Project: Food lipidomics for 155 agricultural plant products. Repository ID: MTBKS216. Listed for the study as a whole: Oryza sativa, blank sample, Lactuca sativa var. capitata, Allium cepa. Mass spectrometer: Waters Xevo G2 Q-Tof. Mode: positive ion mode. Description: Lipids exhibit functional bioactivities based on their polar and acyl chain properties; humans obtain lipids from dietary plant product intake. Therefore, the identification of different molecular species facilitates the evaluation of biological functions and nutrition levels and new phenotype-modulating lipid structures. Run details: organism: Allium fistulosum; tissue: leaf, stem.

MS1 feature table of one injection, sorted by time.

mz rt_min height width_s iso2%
688.476 11.98 5.3e2 3 -
871.570 11.98 5.2e2 9 -
1008.975 11.98 4.0e2 4 -
694.457 11.98 2.7e2 2 -
158.151 11.98 2.8e2 1 -
721.474 11.98 2.9e2 1 -
893.524 11.99 3.4e2 3 -
118.087 12.00 3.7e2 5 -
139.047 12.00 2.8e2 3 -
241.206 12.01 6.5e2 1 -
690.507 12.02 7.0e2 4 -
427.375 12.02 4.2e2 3 -
697.477 12.02 3.0e2 2 -
199.168 12.02 2.9e2 3 -
714.500 12.02 3.3e2 2 -
279.159 12.03 4.1e2 3 -
171.150 12.03 3.1e2 3 -
147.928 12.03 8.7e2 3 -
712.490 12.04 5.6e2 1 -
413.268 12.04 2.9e2 2 -
716.526 12.04 3.7e2 3 -
338.341 12.05 4.0e2 5 -
695.458 12.06 4.2e2 2 -
693.444 12.07 2.6e2 2 -
190.957 12.07 8.7e2 4 -
714.508 12.08 6.5e2 4 -
413.270 12.08 3.6e2 1 -
129.102 12.08 4.9e2 2 -
241.203 12.08 4.7e2 1 -
338.346 12.09 3.0e2 3 -
167.037 12.09 3.5e2 2 -
147.933 12.10 1.1e3 7 -
118.084 12.10 3.5e2 2 -
872.578 12.11 3.2e2 1 -
871.571 12.11 3.2e2 2 -
190.958 12.11 6.7e2 2 -
130.051 12.11 3.0e2 2 -
688.486 12.12 1.1e3 2 -
392.277 12.12 6.8e2 2 -
714.515 12.12 3.4e2 2 -
710.479 12.12 2.7e2 2 -
688.499 12.12 5.4e2 4 -
118.088 12.12 4.1e2 1 -
715.495 12.13 4.4e2 2 -
169.132 12.13 3.8e2 2 -
149.935 12.14 7.3e2 3 -
338.340 12.15 3.6e2 2 -
207.165 12.15 4.7e2 2 -
697.480 12.15 3.1e2 4 -
714.506 12.16 4.1e2 3 -
149.024 12.16 1.3e3 9 -
695.463 12.16 3.1e2 1 -
960.906 12.17 3.9e2 1 -
575.492 12.17 3.2e2 3 -
129.102 12.17 3.0e2 3 -
716.518 12.17 3.0e2 4 -
427.380 12.17 4.4e2 4 -
327.079 12.18 3.9e2 2 -
171.149 12.18 3.7e2 6 -
690.489 12.18 3.9e2 3 -
195.123 12.18 4.4e2 2 -
338.344 12.19 4.3e2 2 -
712.487 12.19 3.5e2 3 -
871.570 12.19 5.1e2 2 -
167.034 12.20 5.0e2 7 -
190.959 12.21 1.2e3 12 -
413.263 12.21 6.1e2 1 -
688.496 12.22 5.2e2 5 -
147.937 12.22 3.4e2 1 -
279.158 12.22 5.1e2 3 -
960.943 12.22 2.8e2 3 -
427.383 12.22 2.8e2 2 -
693.449 12.22 2.8e2 2 -
690.508 12.23 7.0e2 3 -
971.925 12.23 4.4e2 6 -
714.510 12.24 3.8e2 1 -
716.525 12.24 3.8e2 2 -
871.573 12.24 4.0e2 5 -
118.087 12.25 3.0e2 5 -
970.929 12.25 8.9e2 2 41
716.505 12.25 3.2e2 3 -
691.504 12.25 2.7e2 2 -
147.933 12.25 9.0e2 2 -
392.294 12.25 6.1e2 2 -
828.844 12.25 3.6e2 5 -
241.202 12.25 3.2e2 7 -
689.493 12.26 3.6e2 2 -
776.815 12.27 4.9e2 4 -
171.151 12.27 4.2e2 5 -
970.914 12.27 3.5e2 2 -
695.453 12.27 2.6e2 3 -
279.161 12.28 4.9e2 4 -
828.872 12.28 2.7e2 3 -
188.956 12.28 8.3e2 3 -
697.498 12.28 3.1e2 2 -
690.531 12.28 3.2e2 2 -
712.489 12.29 3.7e2 2 -
828.861 12.29 4.3e2 6 -
207.157 12.30 3.7e2 3 -
188.959 12.30 1.1e3 16 -
147.933 12.31 1.0e3 3 -
829.849 12.31 4.1e2 2 -
130.049 12.31 2.6e2 1 -
170.132 12.31 1.1e3 2 -
114.092 12.31 2.6e2 2 -
209.078 12.32 3.1e2 2 -
714.511 12.32 6.5e2 5 -
338.337 12.32 5.2e2 4 -
872.577 12.33 3.8e2 4 -
427.375 12.33 3.6e2 2 -
893.516 12.33 2.8e2 1 -
195.124 12.33 2.7e2 2 -
118.084 12.34 2.8e2 2 -
871.556 12.34 3.2e2 2 -
688.488 12.35 4.5e2 7 -
118.089 12.35 3.8e2 1 -
690.506 12.35 5.2e2 3 -
279.166 12.35 3.7e2 2 -
871.594 12.36 3.6e2 2 -
716.522 12.36 3.6e2 2 -
111.091 12.36 3.3e2 3 -
170.129 12.36 1.1e3 12 -
714.499 12.36 5.4e2 2 -
199.169 12.36 2.9e2 4 -
169.135 12.37 3.1e2 3 -
691.514 12.37 2.7e2 2 -
125.104 12.37 2.9e2 2 -
207.162 12.37 2.7e2 3 -
392.285 12.37 5.2e2 2 -
1387.289 12.37 3.9e2 1 -
338.343 12.37 3.8e2 2 -
171.153 12.38 3.7e2 1 -
187.125 12.38 3.4e2 2 -
149.023 12.38 8.3e2 3 -
279.157 12.38 6.2e2 2 -
714.516 12.38 3.6e2 3 -
710.466 12.38 3.0e2 1 -
199.173 12.40 3.9e2 2 -
427.376 12.40 3.0e2 5 -
871.558 12.40 4.0e2 2 -
149.934 12.41 7.8e2 6 -
142.941 12.43 2.7e2 1 -
710.474 12.43 3.3e2 4 -
871.579 12.43 3.1e2 2 -
871.611 12.44 2.8e2 2 -
139.122 12.45 3.6e2 2 -
129.105 12.45 3.1e2 2 -
690.511 12.46 5.9e2 2 -
118.086 12.46 4.6e2 2 -
758.557 12.46 3.4e2 2 -
241.208 12.46 4.6e2 4 -
130.054 12.46 3.0e2 1 -
209.085 12.47 4.4e2 2 -
111.115 12.47 3.8e2 3 -
872.590 12.47 3.0e2 3 -
413.277 12.47 2.6e2 1 -
688.507 12.47 5.0e2 2 -
871.598 12.47 4.8e2 1 -
688.481 12.48 8.1e2 1 -
199.170 12.48 3.5e2 2 -
695.468 12.48 2.8e2 3 -
392.286 12.48 5.9e2 2 -
118.091 12.48 3.0e2 1 -
241.203 12.48 2.7e2 4 -
714.519 12.49 4.0e2 2 -
688.490 12.49 6.4e2 2 -
371.317 12.50 4.9e2 2 -
139.116 12.50 4.1e2 1 -
188.961 12.51 9.3e2 7 -
190.955 12.51 5.8e2 3 -
170.130 12.51 1.0e3 4 -
147.934 12.52 6.7e2 5 -
199.168 12.52 3.9e2 2 -
111.091 12.52 3.2e2 2 -
188.958 12.52 8.4e2 2 -
688.499 12.53 4.1e2 3 -
139.040 12.53 2.7e2 2 -
688.486 12.53 7.7e2 1 -
720.452 12.53 4.7e2 1 -
209.083 12.53 2.8e2 2 -
413.272 12.53 2.7e2 4 -
207.162 12.54 4.0e2 4 -
149.931 12.54 1.2e3 16 -
171.151 12.54 3.2e2 4 -
1011.985 12.55 4.7e2 2 -
714.501 12.56 6.0e2 7 -
1010.910 12.56 3.9e2 2 -
714.488 12.56 3.3e2 2 -
1010.973 12.57 6.9e2 3 -
1051.998 12.57 3.4e2 2 -
1012.982 12.57 3.6e2 3 -
338.343 12.57 3.7e2 5 -
279.161 12.57 3.6e2 3 -
130.053 12.57 2.9e2 2 -
149.024 12.58 1.0e3 13 -
710.461 12.58 3.1e2 3 -
147.930 12.58 9.4e2 3 -
190.958 12.58 9.1e2 4 -
1010.987 12.58 7.3e2 3 -
199.172 12.58 3.0e2 2 -
391.280 12.59 1.4e3 2 -
715.521 12.60 5.1e2 1 -
147.932 12.60 1.0e3 6 -
712.498 12.61 4.6e2 3 -
1011.989 12.61 4.4e2 3 -
111.090 12.61 3.6e2 4 -
693.460 12.61 3.1e2 1 -
714.517 12.62 8.3e2 4 -
392.296 12.62 4.3e2 3 -
170.129 12.63 1.2e3 22 -
1010.964 12.63 8.6e2 2 -
118.088 12.63 6.0e2 4 -
125.111 12.63 4.1e2 3 -
696.464 12.63 2.9e2 2 -
689.500 12.64 3.4e2 3 -
279.161 12.64 4.1e2 1 -
241.204 12.65 5.0e2 6 -
129.104 12.65 4.7e2 7 -
171.153 12.65 2.7e2 3 -
169.138 12.65 2.8e2 1 -
167.035 12.65 2.7e2 2 -
688.495 12.66 4.6e2 3 -
716.509 12.66 2.9e2 2 -
690.510 12.66 7.6e2 3 -
1010.980 12.66 5.5e2 2 -
171.136 12.67 3.3e2 3 -
716.541 12.67 3.1e2 1 -
714.487 12.67 4.2e2 4 -
392.291 12.67 3.8e2 1 -
575.504 12.67 2.8e2 2 -
207.155 12.68 3.8e2 3 -
689.490 12.69 2.9e2 2 -
149.024 12.69 8.0e2 4 -
715.516 12.69 4.7e2 5 -
118.086 12.69 4.3e2 1 -
156.113 12.69 2.6e2 1 -
688.506 12.70 6.2e2 3 -
712.498 12.70 4.3e2 4 -
188.959 12.70 8.6e2 11 -
199.168 12.70 3.4e2 2 -
693.446 12.71 3.4e2 2 -
691.504 12.71 3.3e2 2 -
713.502 12.71 3.2e2 2 -
190.958 12.72 9.3e2 22 -
391.291 12.72 7.0e2 3 -
118.084 12.72 6.6e2 1 -
691.518 12.72 5.5e2 4 -
695.468 12.72 4.2e2 10 -
714.521 12.73 8.8e2 5 -
139.049 12.73 2.8e2 2 -
673.483 12.74 3.0e2 4 -
171.133 12.75 2.8e2 2 -
716.530 12.75 5.0e2 5 -
714.489 12.76 4.1e2 2 -
241.204 12.76 3.7e2 4 -
575.504 12.76 9.0e2 2 -
118.087 12.76 6.5e2 5 -
716.514 12.76 4.7e2 4 -
171.150 12.77 4.4e2 6 -
689.508 12.77 3.5e2 3 -
710.480 12.77 3.3e2 3 -
688.496 12.79 1.1e3 4 -
688.479 12.80 7.3e2 3 -
691.510 12.80 9.6e2 1 -
391.276 12.80 5.8e2 2 -
742.534 12.80 3.0e2 3 -
690.496 12.81 1.1e3 2 -
129.100 12.81 5.8e2 2 -
689.489 12.81 5.0e2 2 -
573.487 12.81 3.1e2 4 -
710.481 12.82 5.0e2 2 -
715.504 12.82 4.6e2 4 -
695.466 12.82 4.8e2 1 -
690.509 12.83 1.0e3 8 -
241.208 12.84 3.7e2 2 -
149.026 12.84 3.5e2 2 -
198.153 12.84 3.0e2 1 -
714.508 12.85 9.2e2 4 -
575.511 12.85 5.2e2 2 -
129.103 12.86 4.7e2 2 -
688.495 12.86 7.2e2 4 -
170.135 12.86 4.5e2 2 -
188.958 12.87 8.7e2 16 -
692.526 12.87 3.6e2 2 -
712.520 12.87 3.5e2 1 -
575.500 12.87 2.7e2 2 -
716.526 12.87 5.0e2 3 -
691.507 12.89 4.3e2 3 -
688.468 12.89 4.2e2 2 -
689.500 12.93 4.2e2 2 -
171.150 12.93 2.8e2 1 -
241.202 12.93 2.7e2 4 -
690.519 12.93 6.9e2 3 -
167.016 12.93 3.2e2 2 -
712.484 12.93 3.9e2 2 -
671.466 12.93 3.1e2 2 -
205.074 12.94 3.7e2 2 -
118.082 12.94 4.9e2 2 -
170.132 12.95 6.5e2 2 -
716.514 12.96 3.6e2 6 -
129.105 12.96 3.9e2 2 -
688.491 12.96 4.6e2 3 -
167.008 12.97 5.8e2 2 -
156.077 12.97 3.2e2 3 -
186.045 12.97 7.3e2 9 -
171.148 12.97 3.7e2 4 -
170.129 12.98 6.2e2 4 -
149.932 12.98 1.0e3 15 -
688.512 12.99 2.7e2 4 -
688.496 13.00 4.4e2 2 -
241.205 13.00 2.7e2 3 -
144.988 13.01 7.4e2 2 -
118.084 13.02 4.8e2 3 -
688.488 13.02 3.3e2 6 -
190.956 13.04 8.6e2 4 -
103.959 13.05 2.8e2 2 -
167.015 13.06 3.7e2 4 -
200.060 13.07 5.1e2 4 -
125.987 13.08 3.9e2 2 -
188.957 13.09 6.7e2 2 -
190.959 13.09 7.9e2 8 -
103.955 13.09 4.5e2 1 -
171.144 13.09 4.2e2 2 -
188.960 13.10 5.7e2 3 -
714.504 13.11 5.3e2 2 -
170.130 13.12 4.8e2 6 -
219.088 13.12 4.1e2 1 -
170.124 13.13 4.9e2 3 -
391.280 13.14 4.5e2 2 -
182.987 13.16 4.7e2 2 -
188.957 13.16 6.1e2 3 -
139.043 13.17 4.5e2 1 -
200.058 13.18 3.2e2 2 -
188.961 13.19 8.2e2 3 -
105.952 13.20 4.6e2 2 -
129.102 13.21 2.9e2 2 -
118.087 13.22 4.8e2 2 -
182.978 13.22 4.1e2 2 -
196.997 13.22 3.5e2 3 -
149.932 13.23 1.1e3 4 -
690.513 13.23 3.9e2 2 -
171.150 13.23 3.4e2 9 -
140.003 13.23 2.9e2 3 -
129.106 13.23 2.8e2 1 -
103.956 13.24 5.8e2 3 -
207.160 13.24 2.8e2 3 -
714.517 13.25 3.1e2 2 -
103.954 13.25 9.0e2 1 -
118.084 13.25 4.1e2 4 -
155.976 13.28 3.3e2 4 -
182.985 13.28 2.8e2 6 -
129.102 13.30 2.6e2 2 -
197.005 13.31 4.5e2 2 -
147.930 13.32 8.3e2 3 -
118.085 13.34 4.4e2 1 -
155.973 13.34 5.5e2 2 -
190.958 13.35 9.3e2 12 -
170.130 13.35 6.0e2 8 -
105.954 13.36 3.7e2 7 -
233.916 13.36 4.2e2 2 -
145.986 13.36 4.2e2 3 -
188.962 13.37 6.5e2 5 -
147.932 13.38 9.7e2 13 -
188.958 13.38 6.1e2 3 -
118.084 13.38 3.7e2 1 -
149.929 13.39 1.2e3 5 -
197.002 13.39 6.1e2 3 -
155.978 13.41 2.8e2 4 -
182.987 13.42 2.8e2 4 -
188.956 13.44 5.3e2 3 -
171.153 13.44 3.0e2 3 -
105.954 13.44 5.4e2 1 -
182.988 13.46 2.8e2 2 -
105.953 13.47 2.9e2 3 -
188.960 13.47 6.0e2 3 -
155.970 13.49 3.5e2 1 -
207.160 13.50 4.7e2 2 -
170.130 13.52 6.6e2 3 -
241.201 13.52 2.9e2 1 -
118.083 13.52 2.8e2 2 -
197.000 13.53 4.4e2 2 -
171.150 13.53 3.5e2 2 -
105.954 13.55 3.9e2 2 -
197.003 13.55 2.8e2 1 -
103.955 13.57 6.5e2 4 -
196.999 13.57 4.5e2 2 -
111.094 13.57 3.5e2 2 -
139.041 13.58 3.3e2 3 -
171.148 13.58 6.7e2 2 -
190.958 13.58 6.4e2 9 -
155.977 13.60 3.6e2 3 -
182.989 13.60 2.8e2 2 -
188.957 13.60 1.0e3 4 -
391.273 13.61 3.4e2 2 -
129.103 13.61 2.7e2 3 -
197.000 13.62 4.2e2 3 -
147.932 13.63 9.2e2 6 -
171.157 13.63 2.7e2 1 -
147.930 13.64 1.2e3 9 -
149.929 13.65 1.1e3 3 -
